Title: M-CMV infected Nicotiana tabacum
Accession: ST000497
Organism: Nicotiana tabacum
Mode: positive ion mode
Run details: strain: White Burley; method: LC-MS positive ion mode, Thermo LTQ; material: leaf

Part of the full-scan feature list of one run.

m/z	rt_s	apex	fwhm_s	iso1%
661.6	68	4.8e4	3	-
431.1	68	3.4e4	4	22
301.9	68	3.1e4	2	-
303.3	68	2.1e4	2	-
225.1	68	1.9e4	4	-
430.8	68	4.0e4	2	-
169.0	68	3.9e4	4	-
449.0	68	1.8e4	3	-
236.1	68	1.5e4	3	-
220.2	68	2.0e4	2	-
123.1	68	2.0e4	5	-
234.0	68	1.3e4	2	-
119.1	69	2.7e4	2	-
148.2	69	2.3e4	2	-
133.1	69	2.1e4	2	-
160.1	69	1.7e4	2	-
177.1	69	1.3e4	2	-
229.2	69	7.2e4	2	25
286.1	69	6.4e4	2	-
215.2	69	6.2e4	1	20
341.1	69	5.6e4	2	-
231.1	69	3.9e4	2	-
515.3	69	3.7e4	1	39
624.3	69	2.5e4	3	-
206.1	69	2.0e4	3	-
295.9	69	1.6e4	2	-
314.1	70	5.9e4	3	18
288.2	70	2.3e4	3	-
197.3	70	2.1e4	5	-
589.0	70	5.1e4	3	21
423.1	70	4.9e4	2	-
363.9	70	2.9e4	2	-
190.1	70	2.7e4	2	-
591.2	70	2.3e4	2	-
321.1	70	1.6e4	3	-
387.9	70	1.5e4	2	-
638.3	70	1.4e4	2	-
319.1	70	1.4e4	5	-
440.4	71	2.5e4	3	-
80.2	72	2.4e4	8	-
227.1	72	2.0e4	9	-
441.8	72	1.8e4	4	-
236.9	72	3.3e4	8	-
246.9	72	2.1e4	5	-
515.4	73	3.2e4	3	-
309.0	73	1.4e4	2	-
235.2	73	5.4e4	7	-
363.0	74	6.0e4	4	-
440.7	74	4.7e4	7	-
100.1	74	1.7e4	2	-
82.8	74	5.2e4	6	-
110.2	75	4.0e4	4	-
208.2	75	1.3e4	3	-
315.4	75	1.9e4	4	-
144.0	76	5.7e4	2	-
174.1	76	1.4e4	4	-
172.1	76	4.4e4	3	-
170.1	76	3.7e4	4	-
158.4	76	2.8e4	4	-
352.2	76	2.4e4	2	24
138.1	76	2.4e4	2	-
193.0	76	3.0e4	5	-
215.1	76	2.2e4	8	-
438.0	76	2.1e4	4	37
82.3	76	1.7e4	2	-
223.0	77	3.9e4	4	-
258.1	77	3.7e4	2	-
224.1	77	2.4e4	5	-
522.1	77	1.5e4	4	-
292.2	77	1.4e4	4	-
90.2	77	3.1e4	5	-
344.2	77	2.1e4	2	-
240.1	77	1.4e4	4	-
200.0	77	1.7e4	5	-
361.2	78	1.7e4	4	-
245.2	78	3.8e4	3	-
251.2	78	1.4e4	6	-
206.1	79	5.1e4	3	23
339.9	79	4.2e4	2	-
308.1	79	2.1e4	2	-
129.1	79	1.9e4	4	-
252.0	79	1.5e4	2	-
266.9	79	6.4e4	2	25
233.0	79	2.2e4	2	-
266.0	79	2.0e4	3	-
243.9	79	1.8e4	3	-
320.5	79	5.8e4	2	-
439.1	79	4.6e4	2	-
322.9	79	4.5e4	2	-
107.0	79	3.9e4	3	-
321.2	79	3.6e4	3	-
339.1	79	2.2e4	3	-
262.0	79	1.4e4	3	-
290.0	80	5.4e4	2	-
259.1	80	3.4e4	2	-
288.0	80	2.6e4	2	-
291.0	80	2.6e4	3	-
221.1	80	2.5e4	2	-
484.2	80	2.1e4	1	25
233.3	80	1.7e4	2	-
289.2	80	1.7e4	2	-
294.1	80	1.6e4	2	-
413.4	80	1.4e4	1	25
91.0	80	6.5e4	17	-
292.0	80	3.8e4	2	-
274.1	80	2.5e4	3	-
175.1	80	2.1e4	2	-
309.0	80	1.5e4	4	-
293.1	80	1.5e4	5	-
346.4	81	2.4e4	2	-
214.1	81	2.0e4	3	-
177.2	81	2.1e4	2	-
509.1	81	1.3e4	2	-
347.3	81	2.3e4	2	-
378.1	81	2.2e4	2	-
249.1	81	2.0e4	3	-
459.3	81	1.5e4	1	-
477.2	81	1.4e4	2	-
312.2	81	1.4e4	2	35
317.1	81	1.4e4	3	-
270.1	82	3.5e4	2	-
210.9	82	3.4e4	2	-
416.0	82	3.1e4	3	35
121.0	82	2.2e4	4	-
470.1	82	1.7e4	2	44
318.1	82	1.5e4	2	-
374.3	82	1.4e4	2	-
375.1	82	3.5e4	2	-
366.4	82	2.5e4	3	-
208.2	82	2.0e4	3	-
82.2	82	1.9e4	2	-
429.4	83	4.6e4	1	-
357.2	83	4.3e4	1	23
673.7	83	4.0e4	2	-
617.4	83	1.5e4	4	24
190.1	83	4.6e4	2	-
425.4	83	2.9e4	2	-
542.2	83	2.2e4	1	17
672.8	83	1.7e4	2	-
786.1	83	1.6e4	3	28
376.0	83	1.6e4	2	-
113.0	83	1.4e4	10	-
267.2	83	4.1e4	2	-
142.1	83	3.1e4	2	-
176.1	84	4.5e4	3	-
248.1	84	3.0e4	2	-
184.1	84	2.8e4	15	-
174.1	84	2.7e4	5	-
192.2	84	2.5e4	9	-
160.2	84	2.4e4	11	-
247.1	84	2.5e4	6	-
156.1	84	1.8e4	3	-
361.0	85	2.5e4	3	-
330.2	85	2.0e4	2	-
335.8	85	1.4e4	3	-
338.0	85	1.4e4	3	-
440.9	85	5.2e4	3	34
261.2	85	4.5e4	3	-
241.2	85	4.0e4	15	-
141.0	85	2.6e4	2	-
104.0	85	2.3e4	21	-
281.2	85	2.2e4	3	-
143.1	85	1.9e4	9	-
250.2	85	1.4e4	4	-
119.0	85	4.5e4	3	-
242.2	85	2.3e4	3	-
684.1	85	1.6e4	4	-
191.1	85	1.6e4	8	-
237.1	85	1.4e4	8	-
218.1	85	1.4e4	8	-
395.2	85	1.3e4	19	42
337.2	85	1.3e4	3	-
343.2	85	1.3e4	3	-
92.0	86	1.7e4	16	-
284.1	86	1.4e4	3	-
235.4	86	3.4e4	4	-
209.3	86	2.7e4	10	-
221.1	86	2.0e4	3	-
213.1	86	1.5e4	8	-
204.2	87	6.5e4	5	-
236.0	87	5.8e4	5	-
300.1	87	4.8e4	2	26
253.0	87	4.7e4	2	-
226.1	87	3.7e4	3	-
105.9	87	3.6e4	16	-
295.9	87	3.1e4	8	-
305.1	87	3.0e4	6	-
85.0	87	2.4e4	18	-
478.7	87	1.3e4	3	29
286.2	87	4.7e4	2	-
291.2	87	4.0e4	2	29
260.2	87	3.5e4	2	-
287.0	87	2.6e4	6	-
392.0	87	2.2e4	2	-
319.1	87	1.9e4	4	-
252.2	87	1.7e4	2	-
290.2	87	1.6e4	2	-
288.1	87	1.5e4	8	-
251.0	87	1.3e4	3	-
240.2	88	1.7e4	7	-
